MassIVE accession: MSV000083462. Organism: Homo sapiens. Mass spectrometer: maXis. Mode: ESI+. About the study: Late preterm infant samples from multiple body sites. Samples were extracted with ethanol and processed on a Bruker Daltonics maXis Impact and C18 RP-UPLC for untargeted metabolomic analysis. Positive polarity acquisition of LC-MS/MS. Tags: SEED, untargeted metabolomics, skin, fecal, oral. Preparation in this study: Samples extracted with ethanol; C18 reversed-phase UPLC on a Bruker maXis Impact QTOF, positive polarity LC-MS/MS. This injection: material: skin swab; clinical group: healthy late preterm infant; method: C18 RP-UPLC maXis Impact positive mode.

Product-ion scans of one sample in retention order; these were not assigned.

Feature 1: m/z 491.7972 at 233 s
89.060 45
124.081 11
133.088 100
144.078 14
149.062 13
177.114 41
188.106 10
215.019 22
218.100 14
221.141 14
233.082 31
234.087 14
249.147 9
251.088 10
251.162 18
262.121 10
265.143 11
267.054 20
267.126 12
277.095 11
281.016 12
281.139 20
281.175 15
285.069 54
297.158 13
301.096 15
319.115 12

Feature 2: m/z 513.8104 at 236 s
89.060 51
102.069 14
133.088 100
137.096 12
144.075 15
166.098 12
177.113 30
215.026 11
233.083 28
305.141 50
329.124 12

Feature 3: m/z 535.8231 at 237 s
80.055 8
89.059 48
123.044 8
133.088 100
144.076 18
166.088 9
177.114 53
221.142 14
233.077 8
309.168 10
323.152 15
325.128 24
337.110 23
513.287 8

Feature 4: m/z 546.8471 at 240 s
133.088 6
177.115 4
233.081 17
335.190 4
337.109 100
338.113 20

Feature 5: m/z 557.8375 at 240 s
80.056 32
89.060 56
102.068 30
124.083 19
133.088 100
150.066 12
155.103 23
177.114 55
188.104 22
199.133 14
211.067 12
221.141 12
229.081 14
231.067 12
233.086 26
241.074 13
247.090 36
248.095 12
265.101 14
277.099 20
331.171 13
337.110 32
349.136 14
349.208 26
351.161 13
351.223 12
383.176 22
385.198 12

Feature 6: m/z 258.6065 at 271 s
95.050 4
105.034 100
106.037 11
160.993 6
163.077 39
164.081 5
179.004 18
197.015 35
198.018 3
211.031 4
215.025 54
216.027 4
229.041 3
233.037 4

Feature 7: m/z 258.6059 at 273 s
95.050 3
105.034 100
106.039 11
160.993 6
163.078 35
164.080 5
179.004 15
197.014 26
215.025 50
216.027 4
229.041 3
233.033 4

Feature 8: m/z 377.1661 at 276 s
105.034 17
145.072 8
160.993 8
179.004 19
191.061 11
197.015 41
197.086 21
206.090 13
209.071 12
215.026 59
216.029 6
233.037 5
255.056 5
258.104 100
259.107 6
277.079 8
295.089 48
296.092 7
313.100 29
314.103 5
319.053 4

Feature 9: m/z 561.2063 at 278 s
160.990 4
179.002 8
197.015 18
215.025 31
216.026 3
255.056 7
261.113 15
277.081 6
295.090 40
296.093 6
313.099 55
314.104 9
321.174 3
323.085 100
323.181 4
324.089 18
325.090 4
341.095 68
342.099 10
515.203 4

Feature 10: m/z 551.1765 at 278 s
160.994 4
163.077 7
179.002 16
197.014 27
215.026 47
237.050 3
255.057 6
261.114 5
277.077 13
295.089 57
296.090 7
313.058 16
313.100 80
314.101 12
315.051 3
315.162 4
331.065 100
332.065 11
333.064 23
399.116 5
417.127 4
515.201 8
516.206 3
549.323 4

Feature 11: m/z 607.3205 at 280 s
247.088 7
261.113 5
269.110 5
287.118 7
351.188 9
365.139 6
366.143 9
369.199 36
370.205 6
387.209 100
388.213 18
389.215 4
607.324 7

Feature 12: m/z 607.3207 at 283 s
229.078 3
247.089 20
261.112 14
262.114 4
269.109 4
287.119 8
351.189 11
352.187 3
353.048 3
365.143 14
366.145 17
367.148 4
367.185 3
369.104 4
369.199 100
370.202 16
371.185 3
385.194 3
387.210 98
388.213 23
389.218 4
410.228 3
607.326 6

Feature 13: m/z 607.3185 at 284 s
211.067 4
247.088 10
261.111 16
262.117 5
265.148 4
269.112 4
287.123 7
351.189 11
353.236 3
365.140 15
366.143 23
367.140 5
367.185 5
369.199 91
370.202 20
385.191 6
387.210 100
388.213 15
389.215 3
607.327 8

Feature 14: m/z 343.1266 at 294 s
105.034 39
116.064 3
123.080 20
124.089 10
128.060 5
129.070 9
133.104 3
137.095 4
141.058 6
149.060 7
153.093 4
154.067 12
155.076 11
156.082 100
157.088 34
158.097 4
163.077 30
164.081 5
188.073 7
197.013 4
197.092 4
204.047 25
215.020 3
277.146 10
278.151 3
279.162 4
343.127 37

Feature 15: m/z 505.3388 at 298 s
215.027 2
233.081 16
261.110 2
265.140 3
267.157 6
293.174 2
503.267 3
503.307 8
505.339 100

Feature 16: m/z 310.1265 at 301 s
71.012 12
100.021 9
116.017 26
118.031 17
166.957 100
167.959 4
168.955 4
184.967 8

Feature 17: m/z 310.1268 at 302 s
100.021 13
105.037 4
116.015 20
117.023 4
118.032 22
137.097 3
149.104 5
155.108 4
166.958 100
173.097 3
184.968 6
247.205 5

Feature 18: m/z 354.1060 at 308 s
160.993 24
166.960 39
179.005 22
197.015 22
215.023 62
267.118 24
354.106 100

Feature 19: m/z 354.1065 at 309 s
179.004 49
197.013 61
215.030 78
267.125 65
335.193 42
352.216 43
354.108 100

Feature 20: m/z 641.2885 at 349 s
125.095 10
213.117 6
227.129 67
245.073 7
263.082 18
264.084 7
301.100 6
335.217 7
337.106 9
397.163 6
415.170 15
416.171 7
453.184 82
454.180 17
455.191 6
471.193 29
472.193 13
639.335 31
641.286 100

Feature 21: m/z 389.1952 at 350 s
91.052 6
105.030 6
105.069 17
119.050 100
137.059 6
175.016 12
197.008 6
215.020 7
233.081 12
331.130 5
341.236 6
369.195 6
387.236 5
389.196 81

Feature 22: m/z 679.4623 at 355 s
245.052 2
301.089 1
335.221 4
337.106 14
338.111 4
349.154 2
352.191 1
363.124 4
364.127 2
365.136 30
365.229 3
366.141 7
367.160 3
368.163 1
369.185 1
381.134 3
437.202 2
677.321 1
677.382 1
677.445 4
679.461 100

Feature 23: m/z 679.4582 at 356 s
335.222 2
337.105 40
338.109 12
349.152 2
363.125 4
365.060 2
365.136 62
365.235 2
366.141 12
367.157 3
367.213 3
369.192 2
677.442 8
679.461 100

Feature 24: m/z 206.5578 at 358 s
77.038 14
95.049 19
105.034 96
106.037 15
150.983 16
160.992 19
168.996 12
179.002 49
197.013 100
198.015 14
202.017 9

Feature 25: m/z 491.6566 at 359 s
105.033 29
149.060 52
150.064 5
179.002 3
197.013 6
215.024 9
267.055 5
285.066 8
334.097 100
335.100 12
345.066 3
371.082 12
389.093 9
475.108 28
476.111 8

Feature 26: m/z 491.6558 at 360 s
105.033 30
149.060 54
150.064 6
179.002 4
197.013 6
215.024 10
267.055 6
285.065 8
334.097 100
335.100 12
345.066 3
371.082 12
389.092 9
475.108 29
476.111 8

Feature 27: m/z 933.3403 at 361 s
469.048 8
619.225 100
620.229 34
621.227 10
637.236 11
638.240 4

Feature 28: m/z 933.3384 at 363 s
373.228 5
469.047 8
619.225 100
620.228 33
621.227 12
637.236 11
638.237 4
669.330 7

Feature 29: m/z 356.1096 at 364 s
105.034 45
119.049 10
149.060 100
179.004 4
197.013 12
215.024 12
267.055 5
285.066 4
311.079 6

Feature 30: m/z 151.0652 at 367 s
77.038 19
95.049 34
96.052 4
105.035 100
106.038 16
149.060 21

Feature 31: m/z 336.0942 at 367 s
77.038 4
95.048 5
105.033 100
106.037 10
149.060 98
150.063 20
151.066 6
160.990 13
179.002 26
197.013 51
198.018 4
215.024 77
216.027 8
233.034 4
267.054 8
285.066 12

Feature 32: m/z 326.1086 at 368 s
91.052 5
95.050 5
105.033 65
106.038 4
149.059 100
150.065 8
181.035 4
199.045 15
200.047 4
201.041 3
225.058 8
226.062 4
303.070 8

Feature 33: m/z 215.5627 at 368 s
77.041 14
95.047 20
105.035 96
117.002 6
160.992 21
179.002 75
180.010 5
197.012 100
198.015 5

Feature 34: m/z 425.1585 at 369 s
105.033 26
105.071 5
149.061 19
181.040 6
197.012 6
215.025 14
245.038 5
263.044 10
271.075 32
285.062 10
423.275 6
425.158 100

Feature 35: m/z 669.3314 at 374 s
233.079 6
337.106 100
338.107 20
339.111 4
339.250 3
353.096 5
355.218 13
371.211 5
373.227 47
374.229 9
391.235 15
392.243 4
669.334 12

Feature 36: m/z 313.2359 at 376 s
105.033 32
149.060 100
150.062 6
293.212 5
313.236 12

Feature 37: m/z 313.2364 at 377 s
105.033 31
149.060 100
150.062 7
293.210 5
313.236 16

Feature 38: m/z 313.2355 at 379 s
105.033 34
149.060 100
150.063 6
293.214 4
313.235 19

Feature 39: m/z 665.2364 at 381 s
337.105 76
338.107 16
351.121 100
352.125 20

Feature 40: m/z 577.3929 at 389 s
133.083 2
138.093 2
261.071 2
261.111 39
262.113 4
337.105 69
338.109 13
365.137 10
366.144 2
575.328 4
577.392 100

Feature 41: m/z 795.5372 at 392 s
227.132 3
469.248 2
793.468 2
795.540 100

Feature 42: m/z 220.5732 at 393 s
77.038 11
95.048 13
105.033 72
106.037 7
117.000 5
130.978 7
150.985 28
160.991 8
168.995 14
179.002 45
196.985 5
197.012 56
198.014 5
215.023 100

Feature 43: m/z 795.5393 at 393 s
133.087 3
163.072 3
227.128 4
362.127 4
365.137 7
451.180 3
451.296 2
775.525 2
792.470 4
793.465 4
795.542 100

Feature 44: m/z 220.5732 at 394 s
95.050 18
105.033 59
106.040 6
150.984 36
151.987 7
160.992 12
165.995 5
168.994 12
179.002 33
197.012 63
198.017 10
215.023 100
216.029 4

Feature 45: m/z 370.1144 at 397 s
105.033 100
163.077 76
230.994 19
253.018 25
262.998 23

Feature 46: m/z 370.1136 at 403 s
105.033 100
106.037 7
163.075 43
164.079 4
253.015 7
293.032 3

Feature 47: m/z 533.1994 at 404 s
105.033 86
106.036 6
149.059 4
163.075 100
164.078 12
179.001 6
197.012 10
209.065 4
215.023 16
240.090 5
295.084 3
301.109 35
302.111 3
313.096 3
319.048 4
341.069 4
359.081 5
362.127 95
363.129 12
381.101 17
382.104 4
399.111 62
400.115 14
503.136 98
504.140 28
505.142 7
521.147 35
522.149 12

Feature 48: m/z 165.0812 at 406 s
77.038 15
95.048 28
105.034 100
106.038 11

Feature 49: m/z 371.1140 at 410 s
95.049 4
105.033 100
106.038 5
163.075 41
164.077 4
212.989 4
293.033 4

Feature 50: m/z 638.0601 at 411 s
89.059 35
102.067 19
121.064 35
124.081 31
133.086 100
134.089 16
144.077 47
146.092 18
147.080 18
165.090 21
166.089 36
177.111 69
188.103 15
210.117 17
221.141 19
247.205 59
248.209 18
291.233 44
337.208 35
338.208 11
355.215 25
363.178 17
365.139 12
407.206 45
451.229 36
495.256 23
635.430 28
636.367 20

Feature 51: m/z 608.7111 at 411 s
87.042 10
89.059 42
102.068 15
121.064 40
124.080 14
133.086 100
144.077 35
146.093 15
147.080 19
165.092 15
166.089 17
177.112 41
188.103 17
221.140 10
247.206 47
248.208 11
267.158 12
291.231 28
363.177 13
365.138 11
407.203 26
451.229 32
452.232 10
495.252 23
496.261 9
605.421 19
606.430 11
